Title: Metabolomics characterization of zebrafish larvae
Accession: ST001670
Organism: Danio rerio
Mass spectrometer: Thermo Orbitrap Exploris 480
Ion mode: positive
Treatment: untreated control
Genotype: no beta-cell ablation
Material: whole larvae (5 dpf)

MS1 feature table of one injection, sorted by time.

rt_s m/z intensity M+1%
401 174.112 6.8e4 -
401 192.105 6.5e4 -
402 178.134 5.6e5 12
402 176.113 3.7e5 -
402 149.060 3.5e5 9
402 307.144 2.1e5 -
402 475.180 1.9e5 -
402 262.119 1.4e5 -
402 194.092 1.1e5 -
402 198.062 1.0e5 -
402 403.173 9.8e4 -
402 227.079 8.9e4 -
402 716.206 8.9e4 -
403 167.083 1.5e5 -
403 239.113 1.4e5 -
403 190.086 1.2e5 -
403 274.176 1.1e5 -
404 304.116 4.1e5 8
404 131.049 1.5e5 -
404 103.054 1.3e5 -
404 379.149 1.2e5 -
404 107.049 9.4e4 -
404 441.135 6.9e4 -
405 519.220 4.2e5 -
405 305.108 1.7e5 -
405 301.097 1.3e5 -
405 541.202 1.2e5 -
405 181.060 9.5e4 -
405 196.047 1.3e5 -
406 136.087 6.7e5 7
406 274.055 1.3e5 -
406 487.178 9.5e4 -
406 255.111 9.4e4 -
407 112.051 4.6e5 -
407 266.075 4.3e5 -
407 256.114 4.2e5 -
407 204.044 4.1e5 7
407 259.086 3.3e5 -
407 330.202 3.1e5 20
407 72.081 2.8e5 -
407 89.107 2.0e5 -
407 276.181 1.9e5 16
407 224.092 1.9e5 16
407 430.161 1.5e5 -
407 278.096 1.4e5 -
407 210.050 1.1e5 -
407 260.039 1.0e5 -
407 358.095 9.9e4 -
407 405.123 8.5e4 -
407 352.185 8.3e4 -
407 520.223 7.9e4 -
407 146.165 7.9e4 -
407 269.124 7.6e4 -
407 161.128 7.2e4 -
407 335.128 6.7e4 -
407 251.137 6.6e4 -
407 138.116 6.4e4 -
407 439.169 6.4e4 -
408 270.120 5.5e5 12
408 257.075 4.9e5 8
408 175.119 2.3e5 -
408 116.071 1.7e5 -
408 408.180 1.4e5 -
408 273.048 1.2e5 -
408 119.055 1.1e5 -
408 235.050 9.9e4 -
408 296.124 9.7e4 -
408 267.095 9.1e4 -
408 255.119 8.9e4 -
408 158.067 8.7e4 -
408 176.066 8.3e4 -
408 176.139 8.3e4 -
408 359.229 8.0e4 -
408 278.086 7.6e4 -
408 190.993 6.5e4 -
408 82.053 2.5e5 -
408 272.099 9.9e4 -
408 366.187 9.8e4 -
410 256.104 4.4e5 -
410 132.096 3.9e5 -
410 126.066 3.7e5 -
410 132.097 3.2e5 -
410 189.087 2.4e5 -
410 211.069 1.9e5 -
410 142.620 1.6e5 -
410 198.105 1.3e5 -
410 122.081 1.2e5 -
410 233.150 1.0e5 -
410 290.135 9.8e4 -
410 220.087 8.7e4 -
410 284.233 3.4e5 18
410 369.123 2.7e5 -
410 288.118 7.2e4 -
412 450.106 1.3e5 20
412 242.075 8.5e4 -
412 428.124 5.6e5 18
412 275.160 5.1e5 13
412 180.102 3.5e5 -
412 347.117 1.4e5 18
412 286.086 1.1e5 -
412 169.036 9.8e4 -
412 147.115 9.1e4 -
413 149.080 4.8e5 -
413 280.090 2.5e5 -
413 219.134 1.9e5 -
413 241.082 1.9e5 -
413 413.142 1.2e5 -
413 179.093 1.2e5 -
413 163.098 1.1e5 -
413 186.112 9.2e4 -
413 196.119 9.1e4 -
413 277.097 8.5e4 -
413 99.075 8.2e4 -
414 306.081 4.3e5 9
414 389.203 3.9e5 15
414 311.098 3.2e5 -
414 85.076 2.0e5 -
414 288.112 1.5e5 -
414 317.230 1.5e5 -
414 260.161 1.2e5 -
414 374.229 9.4e4 -
414 158.117 8.3e4 -
414 199.144 7.9e4 -
414 153.054 7.1e4 -
414 140.037 6.6e4 -
414 87.100 3.6e5 -
414 203.139 3.4e5 -
414 189.123 3.3e5 -
414 132.097 2.6e5 -
414 130.086 1.2e5 -
415 224.092 2.6e5 -
415 110.071 1.8e5 -
415 357.113 1.3e5 -
415 186.039 8.2e4 -
415 332.085 7.2e4 -
416 475.276 2.1e5 27
416 334.128 1.2e5 -
416 83.086 8.3e4 -
416 330.141 8.1e4 -
416 176.074 7.5e4 -
416 461.261 7.4e4 -
416 139.119 6.5e5 -
416 177.078 6.4e5 -
416 431.250 5.5e5 -
416 119.082 4.3e5 -
416 124.087 2.5e5 -
416 158.129 1.7e5 -
416 167.069 1.5e5 -
416 307.177 1.5e5 -
416 316.162 1.5e5 -
416 498.243 1.4e5 -
416 224.125 1.4e5 -
416 175.062 1.2e5 -
416 168.102 1.2e5 -
416 385.134 1.1e5 -
416 151.075 1.1e5 -
416 92.110 1.0e5 -
416 132.112 9.7e4 -
416 385.183 8.2e4 -
416 353.120 7.9e4 -
416 481.179 6.5e4 -
417 132.109 2.6e5 -
417 256.141 2.5e5 -
417 90.055 9.3e4 -
417 247.166 8.5e4 -
417 120.066 8.3e4 -
418 148.043 1.5e5 -
418 236.043 2.3e5 -
418 417.150 2.0e5 -
418 242.051 1.8e5 -
418 244.093 1.8e5 -
418 260.075 1.8e5 -
418 363.153 1.7e5 -
418 280.078 1.5e5 -
418 395.167 1.5e5 -
418 95.061 1.2e5 -
418 432.253 1.1e5 -
418 822.595 1.1e5 -
418 360.213 8.8e4 -
418 154.097 8.2e4 -
418 296.056 7.8e4 -
418 575.291 7.6e4 -
420 437.189 3.7e5 -
420 102.055 1.1e5 -
420 247.058 5.8e5 -
420 156.072 5.6e5 -
420 276.071 5.5e5 -
420 208.047 5.4e5 -
420 156.042 3.4e5 -
420 196.083 3.4e5 -
420 210.062 3.2e5 -
420 262.176 2.7e5 -
420 140.002 2.5e5 -
420 241.106 2.3e5 -
420 194.067 2.2e5 -
420 574.287 2.0e5 -
420 501.194 1.9e5 -
420 278.065 1.8e5 -
420 222.098 1.7e5 -
420 216.081 1.5e5 -
